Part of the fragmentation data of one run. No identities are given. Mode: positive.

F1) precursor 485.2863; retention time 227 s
mz,intensity
95.0856,318
212.8920,324
319.1556,313
337.2521,225
341.2325,220
401.7494,313
412.2881,543
413.2717,922
430.2940,543
431.2920,269
448.3000,302
466.3117,999
467.3099,296
470.2902,241
483.2371,269
483.3262,351
485.2833,587

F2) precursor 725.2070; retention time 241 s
mz,intensity
159.0396,311
160.0432,107
222.0172,136
237.0386,410
238.0443,154
255.0529,60
275.0399,70
317.1693,71
337.2632,93
367.1650,98
374.0986,999
375.1030,141
375.2423,75
376.9703,72
379.1629,82
412.3022,69
488.2941,65
504.2812,92

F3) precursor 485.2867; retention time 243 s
mz,intensity
158.0812,405
209.1317,391
225.1587,260
227.1427,375
319.2430,580
320.2533,375
337.2548,763
412.2850,982
413.2810,563
430.2962,756
431.2926,699
448.3037,786
449.3057,260
452.2763,283
466.3167,857
470.2869,385
483.2563,412
485.2864,999

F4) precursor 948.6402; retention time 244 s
mz,intensity
337.2598,64
412.2835,391
413.2895,142
430.2956,332
448.3038,89
466.3199,145
481.2328,60
484.2805,74
488.2972,999
488.3997,74
489.3005,207
489.4089,73
504.2605,89
505.2684,64
718.4553,68
931.6249,74
932.6163,147
933.7153,90

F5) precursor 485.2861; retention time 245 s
mz,intensity
158.0824,155
159.1180,160
210.1342,131
227.1433,254
238.1712,136
241.1965,166
294.2324,131
337.2547,516
412.2822,508
413.2711,267
430.2922,439
431.2891,172
448.3073,281
466.3169,444
467.3215,257
470.2857,333
483.2536,150
485.2903,999

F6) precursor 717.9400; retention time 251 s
mz,intensity
319.2404,103
337.2532,328
412.2850,610
413.2900,156
415.2842,65
430.2985,294
448.3091,283
449.3072,81
466.3173,490
467.3186,171
485.2936,70
488.2964,205
504.2646,999
505.2666,464
506.2625,112
522.2766,91
523.2768,105
717.9357,294

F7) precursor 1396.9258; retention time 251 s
mz,intensity
412.2839,346
413.2879,48
430.2940,523
431.2987,209
448.3043,348
449.3098,172
450.3110,40
466.3150,999
467.3173,355
468.3282,55
931.6257,625
932.6253,302
933.6316,180
934.6355,37
1396.9402,58

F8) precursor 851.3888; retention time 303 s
mz,intensity
437.1935,999
438.1950,324
439.1982,114
477.6761,46

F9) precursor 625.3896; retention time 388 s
mz,intensity
228.8446,66
473.1667,64
490.1672,78
561.1326,56
567.1961,43
596.6722,68
622.4420,46
625.3898,999

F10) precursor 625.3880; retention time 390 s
mz,intensity
234.1977,72
235.2092,67
325.1617,45
389.2239,67
533.1496,45
625.3900,999

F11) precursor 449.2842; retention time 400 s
mz,intensity
215.0862,50
244.0136,55
246.1776,61
341.2279,40
353.1879,37
368.1640,58
398.1580,58
411.2689,54
419.1795,56
421.0424,62
449.2871,999

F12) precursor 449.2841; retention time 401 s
mz,intensity
120.0867,77
156.0758,63
186.0836,176
199.0950,58
259.1375,74
337.1602,71
390.2051,82
449.2869,999

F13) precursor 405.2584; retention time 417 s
mz,intensity
161.0233,24
171.0586,18
201.1455,21
272.1677,26
293.1344,61
307.1758,16
321.0770,22
405.2617,999

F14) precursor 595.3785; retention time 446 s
mz,intensity
331.1638,59
335.1576,46
443.2007,71
595.3802,999

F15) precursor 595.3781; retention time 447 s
mz,intensity
200.1052,83
227.2063,42
244.1192,40
357.2033,55
509.2683,69
510.2764,71
595.3831,999

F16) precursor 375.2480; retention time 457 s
mz,intensity
185.2382,76
279.1635,66
285.1277,65
331.2106,48
349.7135,63
375.2502,999

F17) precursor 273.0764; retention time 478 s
mz,intensity
100.0481,93
171.0423,86
184.0640,135
189.0546,121
198.0627,285
206.0673,79
212.0581,199
222.0717,120
225.2215,94
227.0720,119
236.0779,259
237.0838,109
242.0664,104
245.0801,99
250.0780,95
259.0805,163
271.1091,92
273.0797,999

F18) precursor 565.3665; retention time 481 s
mz,intensity
293.1715,999
294.1754,406
295.1852,84
311.2041,78
497.2369,78
565.3691,300

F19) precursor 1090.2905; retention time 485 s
mz,intensity
545.1510,999
546.1508,541
547.1030,31
547.1559,158
548.1572,66
549.1716,31

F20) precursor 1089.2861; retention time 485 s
mz,intensity
489.1627,58
545.1483,999
546.1518,577
547.1585,157
548.1673,41
707.6747,35

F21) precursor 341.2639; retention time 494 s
mz,intensity
139.0378,72
165.1257,76
265.2192,52
283.2658,52
293.2115,176
294.2177,76
295.2257,57
339.1850,75
341.2670,999

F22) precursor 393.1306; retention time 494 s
mz,intensity
165.0202,60
219.0566,67
311.0952,94
313.1699,60
324.0703,56
327.0929,59
331.1144,78
335.2126,75
339.0858,275
340.0848,51
375.1065,70
378.1132,83
387.1504,99
390.2682,114
391.1581,55
391.2429,113
391.2783,86
393.1318,999

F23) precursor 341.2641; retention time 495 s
mz,intensity
119.0848,58
135.1144,71
245.2170,64
293.2082,149
299.2675,54
311.0636,64
321.2179,49
322.2484,42
341.2667,999

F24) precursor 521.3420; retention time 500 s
mz,intensity
123.0794,60
153.0584,81
186.1026,74
243.0853,74
381.1736,66
416.0983,67
421.2256,83
490.7391,66
507.5045,51
521.3445,999

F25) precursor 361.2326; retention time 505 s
mz,intensity
100.0156,66
111.1138,66
152.0512,66
183.0844,75
247.1519,61
263.2338,42
341.3599,43
359.2185,407
361.2359,999

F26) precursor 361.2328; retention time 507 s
mz,intensity
145.0560,79
265.1137,75
304.3656,83
315.9304,82
324.9481,86
358.3705,79
359.2195,441
361.2336,999

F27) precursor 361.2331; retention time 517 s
mz,intensity
218.0536,48
302.2028,38
358.3750,36
359.2247,33
359.2597,44
361.2359,999

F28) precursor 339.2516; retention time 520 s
mz,intensity
98.9522,62
125.0582,58
131.0822,39
139.1128,64
150.0879,50
159.1164,44
169.8398,53
187.1158,56
197.1532,41
199.1259,52
239.1045,55
275.1948,66
293.2115,999
294.2144,175
295.2114,119
305.2469,40
321.2439,101
322.2415,74

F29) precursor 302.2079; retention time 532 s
mz,intensity
135.1198,75
173.1354,59
212.2383,115
229.1503,70
282.2875,55
302.2082,999

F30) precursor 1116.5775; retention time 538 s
mz,intensity
131.0844,40
178.1160,54
185.1337,44
198.1474,53
225.0884,72
255.0967,60
257.1136,247
258.1179,39
313.2128,137
347.2484,40
359.2302,47
410.2306,114
532.3015,110
554.2796,56
585.2886,57
675.3359,405
676.3439,105
1116.5841,999

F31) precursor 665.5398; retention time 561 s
mz,intensity
136.0608,69
209.0814,51
237.0963,35
334.3142,49
338.3153,54
343.1891,34
345.2400,999
346.2444,211
392.2427,51
439.1477,53
662.5062,33
663.4502,39
665.5369,105

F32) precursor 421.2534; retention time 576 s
mz,intensity
125.0584,126
135.0404,70
153.0545,188
171.0644,103
171.1418,43
175.1504,45
189.1730,45
201.1660,80
253.1186,66
309.1322,45
315.1776,56
319.1909,48
321.2329,42
337.2053,41
341.3175,50
362.2399,50
419.2715,47
421.2567,999

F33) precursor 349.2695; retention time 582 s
mz,intensity
219.1717,124
220.1816,117
328.7987,93
335.1493,97
347.2640,256
349.2706,999

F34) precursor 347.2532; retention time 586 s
mz,intensity
345.1596,75
345.2405,198
345.2981,54
347.2558,999

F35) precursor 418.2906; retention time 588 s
mz,intensity
125.0627,709
153.0546,496
154.0591,271
171.0620,574
227.1260,999
228.1328,290
340.2552,271
418.2924,973

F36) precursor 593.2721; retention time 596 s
mz,intensity
183.0578,74
250.1567,82
262.1433,116
311.2924,57
347.2673,70
358.2010,57
460.2270,132
462.2410,93
492.2384,73
531.2303,57
533.2565,312
534.2569,142
566.2932,76
590.3661,314
591.2559,163
591.3105,65
591.3633,100
593.2754,999

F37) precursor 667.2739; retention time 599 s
mz,intensity
249.1509,44
325.2758,49
345.2438,69
347.2558,999
348.2599,220
430.2938,37
434.2399,44
436.2208,35
481.2109,39
536.2717,34
575.2612,36
580.2698,68
607.2506,62
649.2759,57
650.2691,63
664.8993,34
665.4437,69
667.2784,123

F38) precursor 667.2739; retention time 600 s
mz,intensity
236.1523,40
345.2289,50
347.2559,999
348.2624,93
436.2127,32
474.3788,46
489.2052,44
508.2702,38
517.2211,34
518.2247,35
519.2294,36
563.2568,37
566.2479,54
581.2592,35
621.2515,32
665.4142,55
665.4691,34
667.2726,149

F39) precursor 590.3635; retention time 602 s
mz,intensity
431.1879,37
447.2185,53
460.2256,112
461.2345,103
462.2361,37
492.2504,52
505.2245,116
506.2285,34
533.2562,999
534.2581,247
564.2369,56
565.2791,43

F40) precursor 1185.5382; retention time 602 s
mz,intensity
593.2750,999
594.2773,368
595.2781,117

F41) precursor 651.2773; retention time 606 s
mz,intensity
121.0663,122
257.0800,102
323.1410,109
418.2766,121
474.1974,136
474.3823,111
487.2184,143
488.2199,124
517.2226,114
518.2324,134
563.2631,103
573.2489,368
574.2512,374
601.2434,195
602.2392,141
633.2743,369
634.2797,175
651.2822,999

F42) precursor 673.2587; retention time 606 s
mz,intensity
228.1199,76
236.1480,109
332.1813,82
347.2551,135
474.3819,101
475.3857,177
536.1854,73
552.2112,77
591.4213,86
613.2460,80
614.2426,73
642.4921,213
643.4926,141
669.5233,117
670.4532,104
670.5026,114
671.4495,114
673.2653,999

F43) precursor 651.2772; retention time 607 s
mz,intensity
155.0342,120
236.1432,113
395.2239,123
400.2655,106
474.3760,152
487.2156,169
490.2378,102
564.2661,102
573.2506,489
574.2527,196
580.2778,96
601.2534,119
605.2711,122
633.2745,400
634.2768,286
635.2802,144
649.4668,102
651.2835,999

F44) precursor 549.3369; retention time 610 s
mz,intensity
105.0661,67
179.0675,61
189.0580,112
207.0649,95
225.0727,91
226.0800,54
258.1443,69
265.0718,64
285.2013,51
325.0832,74
332.2172,55
377.1929,305
437.2173,241
438.2057,64
489.3158,113
546.3776,119
547.3791,109
549.3373,999

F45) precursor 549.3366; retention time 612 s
mz,intensity
217.1171,52
225.0802,54
262.0105,34
265.0670,84
276.1599,36
303.2108,33
307.0898,47
313.2097,34
377.1921,83
378.2249,36
379.2232,57
402.1991,34
437.2137,107
489.3232,90
490.3507,33
546.3730,86
547.3812,63
549.3383,999

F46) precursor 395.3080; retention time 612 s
mz,intensity
125.0782,73
170.9937,58
174.9895,112
176.9854,68
189.0021,81
313.1681,81
315.1583,55
331.1817,170
349.1887,97
351.1745,49
361.3092,58
367.1992,112
372.2030,92
379.3121,100
393.2128,58
393.2960,81
395.3106,999

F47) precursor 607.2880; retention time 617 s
mz,intensity
290.1381,33
340.2265,31
447.2177,31
459.2053,28
461.2316,53
462.2281,25
489.2659,24
505.2199,41
506.2229,34
519.2393,25
533.2536,225
534.2586,117
535.2680,188
536.2724,70
537.2729,31
550.2571,33
604.3973,27
607.2912,999

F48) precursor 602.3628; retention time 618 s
mz,intensity
125.0116,236
191.1723,206
223.1466,209
228.1403,219
243.0822,223
246.1454,230
325.2158,246
339.2248,665
361.2057,300
426.2544,236
431.2663,260
447.2151,253
459.2146,233
460.2437,287
533.2556,857
535.2668,635
600.4113,429
602.3696,999

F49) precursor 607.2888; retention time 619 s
mz,intensity
447.2186,33
460.2252,58
461.2312,69
462.2383,25
487.2559,20
504.2206,20
506.2248,35
507.2330,20
519.2341,17
520.2363,28
533.2530,332
534.2589,129
535.2689,206
536.2697,87
537.2733,30
578.2441,19
604.3998,21
607.2903,999

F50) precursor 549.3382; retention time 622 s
mz,intensity
179.0633,66
276.1611,89
434.2495,51
435.2462,58
437.2218,54
449.2264,56
474.1956,56
477.2615,80
481.2679,50
489.3156,120
493.2568,53
521.2510,50
530.5041,70
533.2760,134
546.3715,188
547.3654,78
547.5004,71
549.3406,999

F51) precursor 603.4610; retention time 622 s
mz,intensity
223.1432,169
321.2172,109
339.2230,220
357.2320,119
431.1955,115
434.2517,119
447.2121,189
459.2113,121
460.2268,323
461.2376,139
462.2442,150
506.2323,120
533.2544,999
534.2584,217
535.2686,930
536.2787,100
579.2913,120
603.4604,139

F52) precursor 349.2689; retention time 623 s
mz,intensity
303.0905,58
305.2475,117
347.1353,50
349.2711,999

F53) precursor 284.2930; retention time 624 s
mz,intensity
97.9933,58
107.0828,43
121.0989,54
125.0952,57
135.1163,51
139.1099,49
143.1056,81
149.1330,83
153.1286,56
157.1177,38
163.1433,102
178.1664,87
181.1572,71
247.2391,112
248.2450,58
265.2541,176
266.2589,38
284.2957,999

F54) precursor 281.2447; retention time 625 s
mz,intensity
125.1007,692
139.1072,571
149.1481,538
151.1478,527
153.1262,571
167.1426,483
171.1446,637
177.1590,494
195.1767,439
199.1725,933
202.1377,670
247.2449,999
256.0533,494

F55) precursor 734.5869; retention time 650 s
mz,intensity
144.0997,124
184.0683,167
236.1480,660
285.2452,198
427.9548,145
453.7546,126
456.3713,274
474.3794,740
475.3750,206
484.3999,169
500.3969,337
501.3996,156
502.4062,180
545.3483,135
726.3929,126
731.4815,232
732.4780,189
734.5908,999

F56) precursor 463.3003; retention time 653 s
mz,intensity
283.2521,62
335.3625,68
427.3622,62
445.3763,89
461.3526,174
463.3022,999

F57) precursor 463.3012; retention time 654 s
mz,intensity
133.1044,30
145.1025,29
184.0382,59
209.1505,44
349.2857,46
351.1785,29
427.3473,70
427.3849,49
461.3159,36
461.3511,57
461.4306,35
463.3008,999

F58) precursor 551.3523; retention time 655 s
mz,intensity
121.0673,60
139.0758,81
167.0701,108
168.0717,77
179.0729,99
183.0655,102
185.0798,176
207.0618,107
225.0793,101
350.2823,64
378.2010,62
379.2063,112
437.2065,65
471.1738,52
489.3105,91
549.3383,755
549.4513,65
551.3508,999

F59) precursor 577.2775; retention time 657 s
mz,intensity
177.0556,61
199.1204,53
421.2418,88
433.1991,80
434.2019,61
447.2179,101
449.2345,56
461.2338,74
475.2119,99
521.2408,89
521.2885,106
522.2569,67
549.2841,198
550.2888,98
551.2858,61
559.5226,72
575.2711,67
577.2814,999

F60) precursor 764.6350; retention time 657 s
mz,intensity
144.1006,111
184.0732,93
236.1470,336
237.1528,172
323.1898,77
451.7736,103
474.3777,214
475.3717,129
482.3781,147
500.3928,385
501.3927,115
502.4017,119
564.2869,82
746.5647,113
750.5808,77
760.5995,88
762.5437,93
764.6414,999

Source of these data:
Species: Cyanobacteria
Instrument: maXis
Preparation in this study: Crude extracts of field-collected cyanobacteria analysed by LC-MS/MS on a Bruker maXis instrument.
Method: maXis LC-MS/MS
Material: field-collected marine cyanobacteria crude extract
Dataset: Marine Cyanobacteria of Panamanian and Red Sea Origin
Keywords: cyanobacteria
